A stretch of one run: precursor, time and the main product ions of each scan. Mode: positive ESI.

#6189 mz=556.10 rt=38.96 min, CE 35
strong (>30%): 410.06

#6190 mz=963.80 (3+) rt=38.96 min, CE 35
strong (>30%): 1323.09 1017.48
medium (5-30%): 1314.20 1258.50 1195.64 1067.06 997.45 896.42 856.20
weak (<5%): 926.02

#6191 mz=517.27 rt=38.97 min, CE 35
strong (>30%): 501.23 500.27 444.28
medium (5-30%): 462.13 461.17 443.25 355.13 337.06 260.10 177.07

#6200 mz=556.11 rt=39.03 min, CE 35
strong (>30%): 410.02

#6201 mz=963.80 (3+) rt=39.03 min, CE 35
strong (>30%): 1323.01 1017.44
medium (5-30%): 1323.66 1314.14 1258.51 1195.62 1066.94 997.44 896.49 856.22

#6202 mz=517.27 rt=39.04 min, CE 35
strong (>30%): 500.24 443.24
medium (5-30%): 461.20 444.30 438.30 355.07 337.12 325.17 260.18 177.02

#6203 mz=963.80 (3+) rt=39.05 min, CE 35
strong (>30%): 1323.32 1017.64
medium (5-30%): 1195.76 1131.20 1067.02 997.31 896.41 856.21
weak (<5%): 1258.48 500.18

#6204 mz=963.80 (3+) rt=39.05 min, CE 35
strong (>30%): 1323.07 1017.47
medium (5-30%): 1314.00 1195.65 1130.85 1066.84 997.40 896.36 856.10 500.00

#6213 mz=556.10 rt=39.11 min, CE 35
strong (>30%): 409.98

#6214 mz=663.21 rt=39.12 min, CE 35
strong (>30%): 501.04 339.05
medium (5-30%): 338.45 321.11

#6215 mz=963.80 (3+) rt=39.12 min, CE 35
strong (>30%): 1323.11
medium (5-30%): 1258.50 1195.62 1130.93 1066.96 1017.40 997.43 896.49 856.23
weak (<5%): 1314.35

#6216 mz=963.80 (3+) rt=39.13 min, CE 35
strong (>30%): 1323.31
medium (5-30%): 1302.71 1258.93 1195.74 1067.22 1018.14 1017.42 997.50 896.50 856.24

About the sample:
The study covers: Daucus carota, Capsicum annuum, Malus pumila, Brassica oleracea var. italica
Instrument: LTQ-FT (Thermo Fisher Scientific)
Run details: tissue: shoot; isolate: KDRI2022_SE62_KP005; organism: Brassica rapa var. pekinensis
Study: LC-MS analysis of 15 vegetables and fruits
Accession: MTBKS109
